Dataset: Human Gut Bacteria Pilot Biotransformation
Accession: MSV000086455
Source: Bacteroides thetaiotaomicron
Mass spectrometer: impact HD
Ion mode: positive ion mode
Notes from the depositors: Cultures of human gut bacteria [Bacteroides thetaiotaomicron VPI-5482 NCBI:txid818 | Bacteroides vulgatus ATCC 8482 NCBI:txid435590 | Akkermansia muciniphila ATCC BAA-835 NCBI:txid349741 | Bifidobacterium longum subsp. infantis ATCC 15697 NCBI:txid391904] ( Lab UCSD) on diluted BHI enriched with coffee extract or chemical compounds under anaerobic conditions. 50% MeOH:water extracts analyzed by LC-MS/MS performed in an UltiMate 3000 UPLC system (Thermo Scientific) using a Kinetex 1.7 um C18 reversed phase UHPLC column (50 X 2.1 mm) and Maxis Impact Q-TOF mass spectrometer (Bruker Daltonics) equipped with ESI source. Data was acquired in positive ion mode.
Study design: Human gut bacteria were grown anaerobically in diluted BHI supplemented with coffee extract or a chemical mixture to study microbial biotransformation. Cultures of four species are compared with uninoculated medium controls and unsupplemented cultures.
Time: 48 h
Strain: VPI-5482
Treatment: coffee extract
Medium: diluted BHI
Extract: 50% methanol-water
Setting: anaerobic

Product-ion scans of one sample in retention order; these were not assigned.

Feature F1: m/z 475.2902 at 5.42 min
strong (>30%): 251.024 307.092 363.160
medium (5-30%): 128.913 252.026 308.093 364.165 419.223 473.335
weak (<5%): 186.965

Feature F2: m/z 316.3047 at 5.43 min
strong (>30%): 268.279 280.280 298.293
medium (5-30%): 70.010 81.019 95.036 97.054 104.987 109.057 149.024 269.287 281.285 299.296

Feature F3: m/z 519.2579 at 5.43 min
strong (>30%): 519.257
medium (5-30%): 517.367
weak (<5%): 104.946 128.914 134.963 186.964 251.018 251.112

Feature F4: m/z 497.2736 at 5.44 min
strong (>30%): 497.275
medium (5-30%): 104.947 441.211
weak (<5%): 364.170 365.173

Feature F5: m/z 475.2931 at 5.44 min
strong (>30%): 251.024 307.093 363.160 473.337
medium (5-30%): 128.912 252.028 308.098 364.164 419.224
weak (<5%): 135.078 147.083 228.958 365.177 473.292

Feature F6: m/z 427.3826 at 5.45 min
strong (>30%): 324.310
medium (5-30%): 325.315
weak (<5%): 326.319 343.207

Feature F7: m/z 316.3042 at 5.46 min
strong (>30%): 268.279 298.293
medium (5-30%): 81.018 95.037 97.054 149.021 254.261 269.281 280.280 299.296
weak (<5%): 109.054 281.285

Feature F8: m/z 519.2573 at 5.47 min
strong (>30%): 519.257
medium (5-30%): 517.367
weak (<5%): 128.911 186.965 307.095

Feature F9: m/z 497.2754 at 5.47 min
strong (>30%): 497.273
medium (5-30%): 441.210 442.213
weak (<5%): 104.947 128.915 162.022 186.965 253.027

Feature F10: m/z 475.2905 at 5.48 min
strong (>30%): 251.024 307.092 363.158 473.338
medium (5-30%): 252.029 308.095 364.164 419.226
weak (<5%): 128.913 228.959 365.166

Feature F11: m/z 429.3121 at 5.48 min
strong (>30%): 429.311
medium (5-30%): 104.947 324.310 325.313
weak (<5%): 186.963 261.110 262.960 345.226 427.211

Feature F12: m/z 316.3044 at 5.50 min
strong (>30%): 268.280 298.293
medium (5-30%): 81.019 83.034 85.048 95.037 109.055 149.024 254.261 269.284 280.279 281.286 299.297

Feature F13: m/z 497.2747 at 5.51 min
strong (>30%): 497.274
medium (5-30%): 104.946 441.208 442.211
weak (<5%): 128.914 162.014 186.966 385.140 422.232

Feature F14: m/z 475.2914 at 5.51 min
strong (>30%): 251.024 307.091 363.160
medium (5-30%): 252.028 308.095 364.164 419.228 473.338
weak (<5%): 253.032

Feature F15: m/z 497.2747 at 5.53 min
strong (>30%): 497.275
medium (5-30%): 441.207 442.213
weak (<5%): 104.947 128.912 186.964 229.137 308.090 309.107 364.170 365.159 385.140 421.229 437.211 443.219 444.230 459.217

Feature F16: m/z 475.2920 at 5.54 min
strong (>30%): 251.024 307.093 363.160
medium (5-30%): 252.029 308.096 364.164 419.225 473.336

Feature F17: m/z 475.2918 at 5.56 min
strong (>30%): 251.025 307.093 363.160
medium (5-30%): 252.028 308.097 364.164 419.227 473.342

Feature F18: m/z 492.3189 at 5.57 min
strong (>30%): 251.024 307.092 363.161
medium (5-30%): 252.026 308.096 364.162 419.228 420.227
weak (<5%): 104.946 441.207 475.294

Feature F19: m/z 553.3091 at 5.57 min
strong (>30%): 307.093 363.159
medium (5-30%): 228.958 251.026 308.097 364.165 419.229 475.292
weak (<5%): 252.028 365.168 420.229

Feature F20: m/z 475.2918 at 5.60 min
strong (>30%): 251.024 307.093 363.160
medium (5-30%): 252.026 308.097 364.163 419.227 473.338
weak (<5%): 128.913 228.957 309.104 365.165

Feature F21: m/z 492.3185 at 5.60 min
strong (>30%): 307.092 363.158
medium (5-30%): 104.946 186.964 251.022 308.092 364.162 419.226 420.233 441.209
weak (<5%): 120.946 147.082 166.971 176.032 184.856 252.029 268.981 475.276

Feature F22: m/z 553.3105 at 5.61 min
strong (>30%): 307.091 363.159 419.227
medium (5-30%): 107.921 228.958 251.024 252.021 304.954 326.202 364.163 420.231 473.326 475.286 550.627
weak (<5%): 164.900 222.940 337.082 369.172

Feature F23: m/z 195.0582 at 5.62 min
strong (>30%): 138.027
medium (5-30%): 83.010 108.997 110.027 123.001 195.059
weak (<5%): 80.993 139.030 150.931

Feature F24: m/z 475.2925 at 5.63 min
strong (>30%): 251.025 307.092 363.160
medium (5-30%): 252.028 308.094 364.165 419.227 473.341
weak (<5%): 104.946 134.962 147.079 228.960 231.046 309.105 365.169

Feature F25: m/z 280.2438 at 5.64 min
strong (>30%): 81.016 97.025 105.024 109.056 116.945 117.030 191.058 204.064 233.107

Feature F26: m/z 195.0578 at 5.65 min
strong (>30%): 138.027 195.058
medium (5-30%): 83.008 110.026 122.999

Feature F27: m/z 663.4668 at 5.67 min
strong (>30%): 663.467
medium (5-30%): 519.255
weak (<5%): 175.004 176.036 186.962 266.880 331.204 520.258

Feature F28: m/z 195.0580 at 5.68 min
strong (>30%): 138.027 195.058
medium (5-30%): 80.993 83.011 110.026 123.000 132.915 139.031 150.932
weak (<5%): 108.994 180.035

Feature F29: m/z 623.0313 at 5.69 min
strong (>30%): 477.982 540.003 623.033
medium (5-30%): 331.934 393.961 413.966 415.962 455.980 475.986 540.999 558.015 619.439 620.440 621.446
weak (<5%): 292.900 311.930 457.978

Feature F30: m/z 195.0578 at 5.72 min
strong (>30%): 138.027
medium (5-30%): 110.026 123.001 132.920 150.929 195.059
weak (<5%): 83.006 108.997 139.030 140.031 149.936

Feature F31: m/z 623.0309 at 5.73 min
strong (>30%): 540.002 623.032
medium (5-30%): 228.957 289.926 331.941 351.946 393.961 413.971 415.964 455.980 457.979 475.987 477.984 541.009 558.012 620.443
weak (<5%): 245.909 290.906 291.920 478.979 493.992

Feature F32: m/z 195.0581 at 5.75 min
strong (>30%): 138.027
medium (5-30%): 83.008 110.025 123.000 195.058
weak (<5%): 132.917

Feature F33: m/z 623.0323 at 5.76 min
strong (>30%): 540.004 623.033
medium (5-30%): 228.956 331.937 351.946 393.960 413.963 415.961 455.979 475.990 477.982 541.004 558.014 619.440 620.442
weak (<5%): 395.961 478.980

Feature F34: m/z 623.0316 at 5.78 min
strong (>30%): 540.004 558.014 623.033
medium (5-30%): 228.960 269.914 290.907 331.935 373.949 393.965 413.965 415.965 455.983 457.980 475.983 477.980 478.978 494.000 541.003 619.435 620.446
weak (<5%): 337.090 351.945

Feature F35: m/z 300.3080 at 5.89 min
strong (>30%): 282.296
medium (5-30%): 80.897 162.017 184.854 186.188 283.301 298.328

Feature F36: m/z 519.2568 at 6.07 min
strong (>30%): 519.258
medium (5-30%): 104.948 184.859 186.964
weak (<5%): 107.922 135.043 188.939 517.383

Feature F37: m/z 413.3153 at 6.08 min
strong (>30%): 413.313
medium (5-30%): 104.945 128.912 184.857 185.859 186.856 244.820 246.928

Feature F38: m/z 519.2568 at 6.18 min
strong (>30%): 519.256
medium (5-30%): 104.948 184.856
weak (<5%): 120.943 128.913 182.859 186.964

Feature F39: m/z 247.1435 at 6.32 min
strong (>30%): 124.044
medium (5-30%): 80.894 83.010 107.014 107.921 148.050 165.081 184.857 185.855

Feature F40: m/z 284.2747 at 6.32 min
strong (>30%): 284.276
medium (5-30%): 83.039 97.053 100.032 102.046 109.055 116.062 184.857 282.266
weak (<5%): 78.999
